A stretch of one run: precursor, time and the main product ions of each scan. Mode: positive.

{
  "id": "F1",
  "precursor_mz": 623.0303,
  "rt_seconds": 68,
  "mz": [125.9916, 269.9370, 287.9478, 289.9432, 290.9271, 331.9535, 351.9602, 353.9570, 393.9719, 413.9770, 415.9717, 455.9888, 475.9968, 477.9885, 540.0058, 541.0094, 558.0183, 623.0317],
  "intensity": [12, 13, 12, 13, 13, 27, 14, 11, 40, 26, 22, 28, 30, 44, 75, 12, 28, 100]
}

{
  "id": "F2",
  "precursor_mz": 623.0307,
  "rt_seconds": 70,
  "mz": [125.9910, 269.9370, 289.9433, 290.9258, 291.9400, 331.9533, 333.9501, 351.9600, 353.9557, 393.9708, 413.9781, 415.9727, 455.9879, 475.9950, 477.9898, 540.0073, 558.0185, 623.0313],
  "intensity": [11, 13, 16, 11, 11, 28, 10, 16, 12, 31, 20, 17, 31, 29, 42, 76, 30, 100]
}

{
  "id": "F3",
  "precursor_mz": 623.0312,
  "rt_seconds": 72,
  "mz": [125.9909, 269.9360, 289.9425, 290.9272, 331.9542, 351.9606, 353.9549, 373.9654, 393.9715, 413.9765, 415.9727, 455.9865, 475.9931, 477.9904, 540.0049, 541.0094, 558.0185, 623.0306],
  "intensity": [12, 10, 12, 9, 26, 16, 11, 10, 39, 24, 29, 28, 31, 41, 81, 9, 24, 100]
}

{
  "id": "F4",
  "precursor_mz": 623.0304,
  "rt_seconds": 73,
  "mz": [125.9916, 269.9377, 289.9438, 290.9268, 329.9574, 331.9536, 351.9608, 353.9566, 393.9707, 413.9773, 415.9734, 455.9867, 475.9924, 477.9905, 540.0059, 541.0112, 558.0182, 623.0303],
  "intensity": [12, 12, 15, 12, 9, 19, 20, 13, 41, 24, 24, 29, 31, 50, 86, 10, 34, 100]
}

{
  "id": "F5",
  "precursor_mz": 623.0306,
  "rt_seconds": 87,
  "mz": [125.9910, 269.9368, 289.9430, 290.9276, 291.9385, 331.9532, 351.9587, 393.9705, 413.9768, 415.9738, 455.9867, 457.9858, 475.9933, 477.9885, 540.0073, 541.0084, 558.0182, 623.0327],
  "intensity": [13, 14, 19, 9, 12, 25, 21, 45, 25, 26, 27, 11, 31, 43, 83, 10, 36, 100]
}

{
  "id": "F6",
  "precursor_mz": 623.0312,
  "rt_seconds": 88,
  "mz": [125.9921, 186.9640, 269.9381, 289.9428, 291.9379, 331.9538, 351.9599, 373.9651, 393.9724, 413.9765, 415.9734, 455.9883, 457.9844, 475.9958, 477.9901, 540.0071, 558.0175, 623.0322],
  "intensity": [9, 10, 14, 17, 10, 28, 15, 10, 44, 25, 24, 26, 10, 30, 50, 73, 31, 100]
}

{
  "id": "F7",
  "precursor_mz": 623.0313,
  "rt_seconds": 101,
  "mz": [125.9916, 269.9381, 287.9477, 289.9436, 290.9268, 291.9382, 331.9537, 333.9480, 351.9611, 393.9705, 413.9770, 415.9725, 455.9876, 475.9922, 477.9894, 540.0062, 558.0172, 623.0316],
  "intensity": [10, 14, 10, 14, 13, 11, 26, 11, 18, 42, 24, 25, 27, 37, 44, 90, 29, 100]
}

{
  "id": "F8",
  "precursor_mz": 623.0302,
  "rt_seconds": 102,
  "mz": [125.9913, 269.9380, 289.9430, 290.9278, 291.9408, 329.9584, 331.9532, 351.9591, 353.9555, 393.9720, 413.9778, 415.9718, 455.9878, 475.9932, 477.9903, 540.0056, 558.0183, 623.0320],
  "intensity": [12, 9, 21, 12, 9, 9, 34, 20, 11, 40, 29, 17, 25, 32, 48, 82, 33, 100]
}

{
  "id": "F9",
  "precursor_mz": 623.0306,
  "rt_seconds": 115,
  "mz": [269.9376, 287.9501, 289.9439, 290.9275, 291.9392, 331.9549, 333.9511, 351.9606, 373.9664, 393.9704, 413.9772, 415.9739, 455.9874, 475.9938, 477.9904, 540.0069, 558.0166, 623.0323],
  "intensity": [13, 8, 17, 9, 9, 18, 9, 14, 11, 34, 24, 21, 25, 28, 42, 71, 31, 100]
}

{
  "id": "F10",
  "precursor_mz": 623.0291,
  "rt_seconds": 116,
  "mz": [125.9912, 269.9353, 287.9480, 289.9430, 291.9393, 311.9493, 331.9545, 333.9485, 351.9596, 393.9699, 413.9770, 415.9742, 455.9888, 475.9933, 477.9896, 540.0064, 558.0182, 623.0315],
  "intensity": [9, 13, 9, 15, 11, 9, 25, 9, 17, 41, 26, 19, 25, 30, 41, 74, 33, 100]
}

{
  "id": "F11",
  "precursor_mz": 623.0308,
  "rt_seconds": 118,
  "mz": [269.9370, 287.9486, 289.9431, 290.9261, 291.9395, 331.9536, 351.9601, 353.9556, 393.9708, 413.9758, 415.9731, 455.9885, 475.9955, 477.9901, 540.0071, 541.0106, 558.0159, 623.0310],
  "intensity": [11, 10, 11, 11, 10, 21, 14, 9, 35, 25, 17, 25, 27, 47, 79, 10, 30, 100]
}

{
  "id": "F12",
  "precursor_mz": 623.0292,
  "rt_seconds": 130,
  "mz": [125.9910, 269.9377, 289.9424, 291.9389, 329.9601, 331.9545, 351.9592, 353.9557, 393.9698, 413.9767, 415.9727, 455.9868, 457.9845, 475.9940, 477.9907, 540.0070, 558.0167, 623.0318],
  "intensity": [10, 9, 18, 10, 11, 21, 16, 12, 40, 27, 20, 31, 9, 32, 42, 81, 29, 100]
}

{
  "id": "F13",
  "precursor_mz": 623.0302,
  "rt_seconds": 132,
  "mz": [125.9918, 269.9366, 289.9430, 290.9283, 291.9386, 331.9535, 351.9583, 393.9713, 395.9672, 413.9774, 415.9713, 455.9877, 475.9948, 477.9899, 540.0058, 541.0102, 558.0192, 623.0306],
  "intensity": [12, 9, 16, 12, 8, 24, 14, 39, 9, 22, 21, 24, 32, 43, 80, 10, 30, 100]
}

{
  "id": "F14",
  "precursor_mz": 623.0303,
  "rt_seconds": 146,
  "mz": [125.9914, 269.9373, 289.9429, 290.9290, 291.9373, 331.9534, 351.9586, 353.9538, 373.9651, 393.9707, 413.9766, 415.9721, 455.9858, 475.9936, 477.9893, 540.0063, 558.0173, 623.0310],
  "intensity": [8, 12, 18, 12, 12, 32, 18, 9, 10, 39, 25, 24, 25, 29, 48, 77, 36, 100]
}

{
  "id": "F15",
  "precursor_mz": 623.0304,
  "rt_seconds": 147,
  "mz": [125.9915, 269.9368, 289.9428, 291.9382, 311.9461, 331.9546, 351.9596, 393.9710, 413.9773, 415.9720, 455.9885, 457.9836, 475.9944, 477.9901, 540.0059, 541.0087, 558.0164, 623.0314],
  "intensity": [13, 10, 19, 13, 10, 23, 23, 44, 25, 20, 34, 10, 29, 44, 84, 13, 29, 100]
}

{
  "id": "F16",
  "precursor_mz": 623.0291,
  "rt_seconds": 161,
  "mz": [125.9909, 269.9374, 289.9424, 290.9283, 331.9542, 333.9492, 351.9609, 373.9621, 393.9703, 413.9780, 415.9718, 455.9871, 475.9947, 477.9895, 540.0070, 541.0098, 558.0148, 623.0315],
  "intensity": [9, 11, 17, 10, 24, 10, 18, 11, 44, 23, 18, 26, 28, 44, 73, 9, 30, 100]
}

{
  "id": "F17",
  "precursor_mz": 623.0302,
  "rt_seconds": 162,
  "mz": [125.9909, 269.9361, 274.9325, 289.9424, 290.9270, 291.9389, 331.9538, 351.9611, 373.9646, 393.9704, 413.9773, 415.9736, 455.9876, 475.9958, 477.9892, 540.0069, 558.0162, 623.0308],
  "intensity": [9, 13, 9, 14, 9, 11, 28, 16, 11, 46, 24, 20, 22, 29, 46, 83, 24, 100]
}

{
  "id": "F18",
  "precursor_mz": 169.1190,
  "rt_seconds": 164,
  "mz": [115.0538, 116.0577, 142.0649],
  "intensity": [100, 13, 22]
}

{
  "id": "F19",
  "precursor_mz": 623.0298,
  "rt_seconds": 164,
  "mz": [125.9911, 269.9380, 289.9446, 290.9256, 331.9541, 351.9608, 353.9562, 393.9714, 395.9653, 413.9764, 415.9729, 455.9892, 457.9833, 475.9954, 477.9895, 540.0063, 558.0189, 623.0317],
  "intensity": [8, 14, 16, 8, 22, 14, 8, 36, 9, 26, 15, 25, 11, 31, 40, 76, 27, 100]
}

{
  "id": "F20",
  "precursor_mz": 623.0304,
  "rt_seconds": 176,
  "mz": [125.9911, 269.9374, 289.9441, 290.9285, 331.9547, 333.9484, 351.9585, 353.9560, 373.9640, 393.9698, 413.9798, 415.9720, 455.9885, 475.9927, 477.9898, 540.0068, 558.0184, 623.0310],
  "intensity": [10, 14, 14, 11, 24, 11, 15, 10, 9, 47, 25, 24, 29, 30, 45, 87, 24, 100]
}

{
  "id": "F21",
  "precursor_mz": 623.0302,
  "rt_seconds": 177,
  "mz": [125.9912, 269.9365, 289.9427, 291.9386, 331.9534, 333.9508, 351.9608, 393.9720, 395.9708, 413.9768, 415.9721, 455.9864, 457.9828, 475.9949, 477.9893, 540.0065, 558.0161, 623.0329],
  "intensity": [15, 13, 17, 15, 28, 9, 16, 44, 10, 31, 20, 30, 11, 27, 49, 79, 29, 100]
}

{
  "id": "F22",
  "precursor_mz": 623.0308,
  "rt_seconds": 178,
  "mz": [125.9913, 269.9365, 287.9467, 289.9425, 290.9268, 331.9532, 351.9601, 352.9449, 393.9707, 413.9776, 415.9742, 455.9869, 475.9922, 477.9887, 540.0062, 541.0126, 558.0158, 623.0310],
  "intensity": [10, 11, 11, 14, 12, 33, 15, 11, 50, 26, 17, 30, 26, 43, 90, 13, 26, 100]
}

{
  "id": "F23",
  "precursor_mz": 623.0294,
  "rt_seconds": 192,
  "mz": [269.9371, 289.9427, 291.9388, 329.9578, 331.9539, 333.9506, 351.9611, 353.9558, 393.9720, 395.9684, 413.9766, 415.9727, 455.9895, 475.9936, 477.9901, 540.0057, 558.0166, 623.0322],
  "intensity": [10, 10, 8, 9, 24, 10, 17, 8, 33, 9, 24, 13, 27, 24, 36, 71, 30, 100]
}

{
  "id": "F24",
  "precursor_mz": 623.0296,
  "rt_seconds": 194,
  "mz": [269.9377, 289.9431, 290.9285, 291.9402, 331.9531, 351.9592, 373.9648, 393.9709, 413.9767, 415.9716, 455.9880, 457.9831, 475.9913, 477.9894, 540.0063, 541.0083, 558.0174, 623.0309],
  "intensity": [9, 12, 9, 10, 23, 17, 8, 37, 23, 22, 31, 9, 26, 41, 75, 12, 27, 100]
}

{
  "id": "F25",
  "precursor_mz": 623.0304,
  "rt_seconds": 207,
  "mz": [125.9906, 269.9372, 289.9430, 331.9539, 351.9611, 352.9416, 353.9541, 393.9719, 413.9756, 415.9721, 455.9869, 475.9925, 477.9901, 540.0056, 541.0078, 558.0184, 623.0312],
  "intensity": [11, 11, 12, 26, 17, 8, 9, 34, 25, 16, 32, 31, 39, 66, 8, 22, 100]
}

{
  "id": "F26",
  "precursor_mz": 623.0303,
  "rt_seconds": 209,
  "mz": [125.9916, 269.9361, 289.9438, 311.9474, 331.9535, 333.9455, 351.9611, 393.9715, 395.9666, 413.9770, 415.9717, 455.9884, 475.9943, 477.9888, 540.0060, 558.0189, 623.0315],
  "intensity": [14, 12, 18, 10, 23, 10, 17, 31, 8, 25, 16, 33, 35, 46, 69, 27, 100]
}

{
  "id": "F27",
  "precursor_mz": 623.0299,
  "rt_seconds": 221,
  "mz": [125.9906, 269.9364, 289.9435, 290.9259, 331.9536, 351.9585, 393.9701, 395.9644, 413.9746, 415.9729, 455.9877, 457.9841, 475.9946, 477.9903, 540.0065, 558.0161, 623.0312],
  "intensity": [11, 14, 15, 13, 30, 18, 43, 9, 24, 20, 28, 10, 29, 49, 76, 28, 100]
}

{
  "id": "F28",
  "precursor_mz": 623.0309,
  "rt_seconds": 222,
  "mz": [125.9904, 269.9351, 289.9426, 331.9534, 351.9607, 393.9720, 413.9772, 415.9731, 455.9877, 475.9939, 477.9904, 540.0064, 558.0184, 623.0302],
  "intensity": [11, 12, 12, 19, 14, 41, 26, 19, 30, 34, 41, 79, 26, 100]
}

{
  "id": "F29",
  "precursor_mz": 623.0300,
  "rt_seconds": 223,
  "mz": [125.9918, 269.9364, 289.9423, 291.9382, 331.9535, 351.9607, 393.9719, 413.9780, 415.9738, 455.9882, 457.9843, 475.9936, 477.9890, 540.0063, 558.0179, 623.0311],
  "intensity": [13, 11, 13, 12, 28, 14, 41, 24, 23, 36, 10, 27, 48, 80, 34, 100]
}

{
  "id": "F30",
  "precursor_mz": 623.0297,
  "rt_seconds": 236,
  "mz": [125.9913, 269.9390, 289.9437, 291.9386, 331.9535, 351.9601, 393.9704, 413.9760, 415.9736, 455.9879, 475.9922, 477.9893, 540.0070, 558.0164, 623.0308],
  "intensity": [12, 12, 14, 10, 26, 15, 40, 27, 19, 24, 35, 36, 78, 28, 100]
}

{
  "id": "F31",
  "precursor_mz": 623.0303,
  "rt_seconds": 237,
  "mz": [125.9912, 269.9377, 289.9438, 331.9537, 351.9600, 373.9629, 393.9710, 413.9786, 415.9709, 455.9879, 475.9938, 477.9897, 540.0056, 558.0178, 623.0305],
  "intensity": [14, 14, 19, 30, 11, 11, 46, 23, 25, 27, 31, 48, 82, 28, 100]
}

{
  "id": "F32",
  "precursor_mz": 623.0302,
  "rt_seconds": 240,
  "mz": [125.9906, 269.9364, 287.9456, 289.9433, 291.9385, 329.9576, 331.9543, 351.9590, 393.9705, 413.9763, 415.9732, 455.9865, 475.9943, 477.9899, 540.0059, 541.0081, 558.0151, 623.0312],
  "intensity": [9, 11, 11, 15, 9, 15, 26, 19, 38, 37, 27, 29, 34, 41, 76, 13, 24, 100]
}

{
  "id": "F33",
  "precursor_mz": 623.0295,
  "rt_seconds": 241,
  "mz": [125.9911, 186.9616, 287.9473, 289.9424, 290.9268, 311.9469, 331.9547, 351.9600, 353.9561, 393.9709, 413.9771, 415.9746, 455.9881, 475.9957, 477.9899, 540.0067, 558.0165, 623.0303],
  "intensity": [14, 9, 14, 18, 12, 11, 28, 16, 12, 43, 23, 21, 31, 28, 47, 92, 34, 100]
}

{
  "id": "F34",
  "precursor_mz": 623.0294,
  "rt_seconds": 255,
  "mz": [125.9919, 274.9319, 289.9416, 290.9290, 291.9370, 331.9541, 351.9619, 393.9712, 413.9783, 415.9733, 455.9890, 475.9955, 477.9895, 540.0064, 541.0083, 558.0190, 623.0319],
  "intensity": [9, 8, 14, 11, 11, 19, 17, 29, 18, 21, 20, 28, 37, 68, 10, 24, 100]
}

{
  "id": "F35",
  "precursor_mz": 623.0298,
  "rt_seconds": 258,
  "mz": [125.9911, 269.9364, 289.9440, 331.9541, 351.9612, 393.9700, 413.9769, 415.9738, 455.9867, 475.9931, 477.9895, 540.0054, 558.0156, 623.0305],
  "intensity": [11, 9, 13, 17, 18, 40, 25, 21, 23, 29, 47, 70, 29, 100]
}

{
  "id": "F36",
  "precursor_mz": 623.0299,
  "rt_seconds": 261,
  "mz": [125.9907, 269.9366, 289.9446, 291.9373, 331.9532, 333.9501, 351.9584, 352.9442, 393.9709, 413.9754, 415.9731, 455.9875, 475.9963, 477.9901, 540.0057, 558.0167, 623.0314],
  "intensity": [12, 15, 14, 11, 21, 10, 15, 12, 41, 23, 22, 26, 28, 42, 95, 30, 100]
}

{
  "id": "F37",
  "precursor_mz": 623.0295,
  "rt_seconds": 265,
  "mz": [125.9912, 267.9412, 269.9359, 289.9421, 309.9519, 331.9524, 351.9609, 393.9710, 413.9780, 415.9727, 455.9875, 475.9925, 477.9896, 540.0079, 558.0163, 623.0317],
  "intensity": [10, 8, 12, 16, 8, 24, 15, 36, 22, 19, 25, 28, 42, 73, 22, 100]
}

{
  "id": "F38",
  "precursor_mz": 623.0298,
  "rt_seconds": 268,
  "mz": [125.9911, 269.9362, 274.9338, 289.9439, 311.9457, 331.9545, 351.9616, 353.9566, 393.9709, 413.9763, 415.9719, 455.9879, 475.9962, 477.9896, 540.0064, 558.0172, 623.0312],
  "intensity": [14, 14, 11, 20, 10, 29, 28, 15, 43, 28, 22, 22, 36, 50, 77, 26, 100]
}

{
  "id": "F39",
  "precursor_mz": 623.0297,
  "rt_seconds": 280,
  "mz": [125.9909, 289.9425, 291.9391, 331.9532, 351.9588, 393.9710, 413.9762, 415.9715, 455.9865, 475.9944, 477.9900, 540.0069, 558.0187, 623.0319],
  "intensity": [13, 21, 10, 22, 16, 38, 18, 20, 28, 31, 39, 72, 26, 100]
}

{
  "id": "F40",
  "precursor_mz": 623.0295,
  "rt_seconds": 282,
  "mz": [125.9907, 269.9381, 287.9471, 289.9419, 331.9520, 349.9624, 351.9614, 393.9714, 413.9775, 415.9730, 455.9879, 457.9849, 475.9947, 477.9893, 540.0057, 558.0164, 623.0307],
  "intensity": [10, 12, 9, 11, 27, 8, 13, 43, 22, 20, 29, 8, 30, 36, 69, 26, 100]
}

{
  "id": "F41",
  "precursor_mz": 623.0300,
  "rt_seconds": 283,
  "mz": [269.9365, 289.9431, 290.9265, 291.9400, 329.9595, 331.9542, 351.9598, 393.9700, 413.9766, 415.9727, 455.9887, 457.9828, 475.9929, 477.9897, 540.0056, 541.0120, 558.0154, 623.0321],
  "intensity": [12, 15, 12, 10, 11, 26, 18, 41, 26, 19, 25, 11, 25, 36, 78, 12, 31, 100]
}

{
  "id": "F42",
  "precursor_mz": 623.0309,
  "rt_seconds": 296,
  "mz": [125.9916, 269.9367, 289.9406, 290.9273, 291.9397, 331.9534, 333.9507, 353.9562, 393.9714, 413.9771, 415.9722, 455.9885, 475.9947, 477.9890, 540.0067, 541.0107, 558.0186, 623.0306],
  "intensity": [15, 11, 14, 12, 13, 26, 13, 10, 37, 22, 23, 27, 34, 43, 80, 15, 31, 100]
}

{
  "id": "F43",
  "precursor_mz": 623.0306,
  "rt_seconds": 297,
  "mz": [125.9906, 269.9347, 274.9326, 289.9430, 331.9545, 351.9606, 353.9533, 393.9709, 413.9787, 415.9728, 455.9877, 475.9956, 477.9896, 540.0061, 558.0176, 623.0319],
  "intensity": [14, 13, 11, 21, 28, 22, 13, 50, 26, 21, 34, 31, 53, 89, 36, 100]
}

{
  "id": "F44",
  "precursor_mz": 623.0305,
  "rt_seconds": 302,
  "mz": [125.9909, 269.9355, 289.9435, 331.9544, 351.9600, 373.9640, 393.9702, 413.9750, 415.9738, 455.9871, 475.9937, 477.9891, 540.0049, 558.0165, 623.0318],
  "intensity": [8, 11, 15, 24, 15, 10, 38, 21, 21, 21, 32, 40, 75, 22, 100]
}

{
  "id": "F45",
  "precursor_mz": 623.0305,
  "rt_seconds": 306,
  "mz": [125.9913, 269.9360, 289.9437, 291.9402, 329.9584, 331.9544, 333.9484, 351.9590, 393.9707, 413.9786, 415.9723, 455.9890, 475.9927, 477.9903, 540.0062, 558.0192, 623.0309],
  "intensity": [11, 9, 11, 10, 9, 27, 10, 17, 37, 31, 20, 19, 29, 38, 72, 28, 100]
}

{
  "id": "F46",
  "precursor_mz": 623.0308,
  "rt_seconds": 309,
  "mz": [125.9912, 269.9378, 287.9474, 289.9432, 290.9279, 331.9540, 351.9597, 393.9705, 413.9763, 415.9728, 455.9887, 475.9945, 477.9889, 540.0062, 541.0046, 558.0174, 623.0305],
  "intensity": [10, 12, 8, 13, 9, 23, 17, 39, 14, 18, 24, 31, 43, 76, 10, 26, 100]
}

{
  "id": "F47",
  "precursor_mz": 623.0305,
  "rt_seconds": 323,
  "mz": [125.9919, 269.9362, 287.9462, 289.9429, 290.9265, 291.9394, 331.9523, 351.9581, 373.9631, 393.9706, 413.9789, 415.9694, 455.9882, 475.9949, 477.9898, 540.0063, 558.0162, 623.0325],
  "intensity": [10, 9, 9, 14, 12, 10, 22, 12, 9, 35, 21, 22, 19, 34, 42, 79, 30, 100]
}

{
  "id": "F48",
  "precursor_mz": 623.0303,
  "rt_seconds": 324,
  "mz": [125.9913, 186.9617, 269.9376, 289.9421, 331.9537, 351.9570, 393.9686, 413.9783, 415.9733, 455.9885, 475.9936, 477.9894, 540.0058, 558.0198, 623.0307],
  "intensity": [10, 7, 8, 12, 17, 12, 35, 19, 15, 28, 24, 33, 64, 21, 100]
}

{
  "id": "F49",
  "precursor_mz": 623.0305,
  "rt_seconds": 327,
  "mz": [125.9910, 269.9372, 289.9420, 290.9271, 291.9390, 331.9529, 351.9599, 393.9704, 413.9765, 415.9713, 455.9868, 475.9958, 477.9893, 540.0067, 558.0161, 623.0314],
  "intensity": [10, 11, 20, 10, 11, 25, 18, 45, 24, 20, 28, 36, 35, 81, 31, 100]
}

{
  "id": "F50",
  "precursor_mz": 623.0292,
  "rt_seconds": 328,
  "mz": [289.9427, 290.9271, 291.9393, 331.9553, 351.9589, 373.9658, 393.9713, 413.9765, 415.9715, 455.9878, 475.9955, 477.9879, 540.0067, 558.0185, 623.0317],
  "intensity": [19, 13, 11, 24, 19, 10, 37, 22, 23, 27, 29, 34, 89, 34, 100]
}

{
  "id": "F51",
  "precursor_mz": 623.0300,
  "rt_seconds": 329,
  "mz": [125.9920, 269.9365, 289.9444, 291.9393, 331.9539, 333.9511, 351.9604, 393.9693, 413.9764, 415.9727, 455.9869, 475.9926, 477.9895, 540.0054, 541.0062, 558.0168, 623.0316],
  "intensity": [11, 13, 11, 12, 23, 11, 20, 46, 24, 17, 28, 24, 44, 78, 13, 34, 100]
}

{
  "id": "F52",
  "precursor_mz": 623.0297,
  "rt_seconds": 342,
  "mz": [125.9912, 269.9360, 289.9424, 290.9266, 331.9548, 351.9586, 393.9707, 413.9770, 415.9740, 455.9874, 475.9933, 477.9899, 540.0067, 558.0165, 623.0316],
  "intensity": [10, 11, 18, 11, 25, 18, 37, 20, 21, 30, 34, 43, 78, 28, 100]
}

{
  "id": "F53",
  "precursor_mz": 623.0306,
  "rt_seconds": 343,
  "mz": [125.9916, 269.9380, 289.9440, 291.9379, 311.9472, 331.9543, 351.9602, 352.9424, 373.9632, 393.9691, 413.9764, 415.9739, 455.9883, 475.9941, 477.9895, 540.0063, 558.0170, 623.0318],
  "intensity": [12, 14, 12, 16, 14, 38, 17, 12, 14, 37, 25, 22, 29, 40, 51, 88, 31, 100]
}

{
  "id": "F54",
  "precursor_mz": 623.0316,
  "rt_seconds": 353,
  "mz": [131.0815, 275.1959, 289.9425, 331.9541, 351.9599, 393.9719, 413.9765, 415.9726, 455.9892, 475.9923, 477.9902, 540.0056, 558.0177, 623.0305],
  "intensity": [13, 47, 21, 26, 16, 29, 30, 21, 29, 31, 42, 82, 34, 100]
}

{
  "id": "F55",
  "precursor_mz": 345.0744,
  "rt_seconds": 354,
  "mz": [85.0760, 97.0759, 123.0259, 138.0492, 171.0294, 199.0246, 200.0276, 201.0209, 211.9960, 213.0013, 214.0108, 227.0194, 230.9608, 245.9843, 261.0070, 262.0098, 263.0028, 345.0764],
  "intensity": [4, 6, 3, 2, 6, 36, 4, 3, 27, 7, 4, 20, 4, 17, 100, 11, 13, 5]
}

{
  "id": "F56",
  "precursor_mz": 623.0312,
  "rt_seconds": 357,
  "mz": [125.9924, 269.9360, 275.1956, 289.9448, 331.9528, 351.9598, 393.9706, 413.9745, 415.9732, 455.9879, 475.9926, 477.9903, 540.0064, 558.0161, 623.0306],
  "intensity": [14, 20, 25, 13, 26, 17, 33, 27, 23, 25, 26, 37, 74, 28, 100]
}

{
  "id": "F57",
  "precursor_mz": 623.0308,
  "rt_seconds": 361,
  "mz": [269.9374, 289.9437, 311.0785, 331.9548, 351.9603, 393.9694, 413.9767, 415.9716, 455.9882, 475.9927, 477.9900, 540.0047, 558.0154, 623.0303],
  "intensity": [13, 19, 14, 28, 19, 34, 19, 16, 31, 34, 39, 82, 31, 100]
}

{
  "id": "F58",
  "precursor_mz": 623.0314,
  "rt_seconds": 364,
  "mz": [125.9910, 289.9424, 290.9246, 331.9528, 333.9492, 351.9593, 393.9708, 413.9769, 415.9716, 455.9902, 475.9939, 477.9915, 540.0058, 558.0169, 623.0312],
  "intensity": [15, 22, 14, 27, 16, 27, 49, 20, 20, 31, 43, 46, 77, 33, 100]
}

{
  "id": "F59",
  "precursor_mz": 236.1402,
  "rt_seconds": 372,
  "mz": [74.0594, 81.0696, 85.0650, 86.0601, 96.0205, 123.1162, 124.1116, 136.0519, 137.0555, 138.0491, 142.1222, 143.1255, 180.0783, 236.1408],
  "intensity": [3, 3, 4, 3, 7, 4, 5, 51, 4, 14, 100, 9, 2, 54]
}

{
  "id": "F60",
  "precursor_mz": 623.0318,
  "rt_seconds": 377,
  "mz": [125.9911, 269.9360, 331.9533, 351.9590, 393.9704, 413.9776, 415.9724, 455.9879, 475.9951, 477.9904, 540.0065, 558.0161, 623.0325],
  "intensity": [12, 15, 20, 13, 34, 17, 19, 28, 25, 38, 78, 26, 100]
}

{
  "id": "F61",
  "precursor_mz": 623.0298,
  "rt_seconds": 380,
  "mz": [125.9904, 269.9370, 289.9449, 331.9523, 351.9604, 353.9555, 393.9710, 413.9767, 415.9727, 455.9868, 475.9943, 477.9893, 540.0071, 558.0161, 623.0309],
  "intensity": [10, 13, 12, 24, 19, 20, 34, 20, 20, 26, 30, 43, 68, 22, 100]
}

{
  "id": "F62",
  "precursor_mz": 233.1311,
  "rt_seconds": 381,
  "mz": [74.0601, 85.0643, 96.0207, 123.1163, 136.0520, 142.1225, 156.1010],
  "intensity": [5, 5, 8, 4, 63, 100, 4]
}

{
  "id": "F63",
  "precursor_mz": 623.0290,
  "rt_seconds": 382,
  "mz": [125.9912, 269.9374, 289.9432, 290.9268, 331.9534, 351.9615, 393.9724, 413.9772, 415.9734, 455.9878, 475.9930, 477.9894, 540.0060, 558.0172, 623.0310],
  "intensity": [13, 16, 15, 15, 23, 20, 49, 24, 20, 20, 26, 47, 90, 28, 100]
}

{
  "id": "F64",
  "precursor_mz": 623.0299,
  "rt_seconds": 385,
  "mz": [125.9910, 269.9365, 289.9423, 291.9376, 331.9550, 351.9586, 393.9709, 413.9747, 415.9733, 455.9889, 475.9946, 477.9897, 540.0066, 558.0149, 623.0295],
  "intensity": [14, 15, 16, 13, 29, 23, 46, 24, 26, 28, 33, 44, 78, 32, 100]
}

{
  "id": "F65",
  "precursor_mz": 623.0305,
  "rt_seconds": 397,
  "mz": [125.9914, 269.9370, 289.9432, 331.9542, 351.9610, 393.9714, 413.9779, 415.9712, 455.9865, 475.9944, 477.9891, 540.0052, 558.0178, 623.0305],
  "intensity": [18, 17, 17, 21, 20, 48, 29, 19, 35, 26, 43, 87, 24, 100]
}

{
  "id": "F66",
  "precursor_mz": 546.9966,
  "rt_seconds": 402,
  "mz": [184.9964, 198.0032, 227.0064, 231.9921, 274.0025, 275.0053, 275.9975],
  "intensity": [3, 3, 3, 29, 100, 12, 9]
}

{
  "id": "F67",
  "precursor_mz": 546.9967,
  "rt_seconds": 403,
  "mz": [184.9953, 198.0044, 227.0054, 230.9831, 231.9915, 232.9926, 233.9875, 274.0022, 275.0054, 275.9992],
  "intensity": [3, 4, 3, 3, 27, 3, 3, 100, 10, 10]
}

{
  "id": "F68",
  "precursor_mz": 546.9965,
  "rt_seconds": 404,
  "mz": [184.9951, 198.0035, 227.0073, 230.9841, 231.9915, 232.9919, 233.9893, 246.0070, 274.0023, 275.0053, 275.9980],
  "intensity": [4, 3, 2, 3, 28, 2, 3, 2, 100, 10, 9]
}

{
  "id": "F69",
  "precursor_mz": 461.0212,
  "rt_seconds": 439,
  "mz": [231.0142, 316.9950, 333.0250, 337.0046, 349.9737, 350.9815, 364.9972, 366.0046, 367.0063, 367.9850, 383.0077, 384.0107, 385.0053, 395.0077, 396.0143, 413.0172, 414.0229, 461.0215],
  "intensity": [13, 10, 31, 10, 12, 11, 29, 25, 11, 9, 100, 15, 11, 25, 8, 58, 13, 32]
}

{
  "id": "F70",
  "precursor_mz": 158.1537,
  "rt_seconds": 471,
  "mz": [102.0917, 158.1542],
  "intensity": [16, 100]
}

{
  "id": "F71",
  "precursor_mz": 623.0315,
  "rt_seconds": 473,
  "mz": [289.9434, 291.9394, 331.9552, 351.9609, 393.9709, 413.9768, 415.9738, 455.9875, 475.9941, 477.9890, 540.0062, 558.0172, 623.0309],
  "intensity": [24, 18, 29, 21, 36, 25, 19, 29, 21, 41, 79, 33, 100]
}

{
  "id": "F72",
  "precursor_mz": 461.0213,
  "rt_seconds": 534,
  "mz": [274.0119, 331.0093, 332.0155, 332.9899, 333.0248, 334.0279, 349.9747, 361.9742, 364.9615, 364.9969, 366.0045, 367.0103, 379.9845, 383.0073, 384.0105, 385.0044, 395.0068, 461.0205],
  "intensity": [7, 13, 8, 7, 100, 17, 9, 16, 14, 30, 15, 16, 12, 100, 23, 10, 24, 16]
}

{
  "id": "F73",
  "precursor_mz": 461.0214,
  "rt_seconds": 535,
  "mz": [274.0122, 331.0083, 333.0246, 334.0289, 335.0234, 349.9745, 361.9733, 364.9609, 364.9966, 366.0034, 367.0121, 379.9843, 383.0072, 384.0107, 385.0066, 395.0069, 396.0130, 461.0208],
  "intensity": [6, 13, 100, 15, 6, 8, 19, 18, 27, 20, 19, 13, 98, 16, 10, 29, 8, 21]
}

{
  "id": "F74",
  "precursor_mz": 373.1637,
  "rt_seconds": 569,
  "mz": [119.0489, 208.1434, 209.1288, 218.1284, 275.1759, 292.2012, 293.1845, 302.1865],
  "intensity": [100, 17, 37, 20, 24, 36, 13, 38]
}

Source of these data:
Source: Burkholderia cenocepacia
Instrument: impact II
This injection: medium: M9 minimal medium; extract: ethyl acetate; method: positive mode, impact II; strain: K56-2; genotype: hmgA mutant (pyomelanin-producing)
Title: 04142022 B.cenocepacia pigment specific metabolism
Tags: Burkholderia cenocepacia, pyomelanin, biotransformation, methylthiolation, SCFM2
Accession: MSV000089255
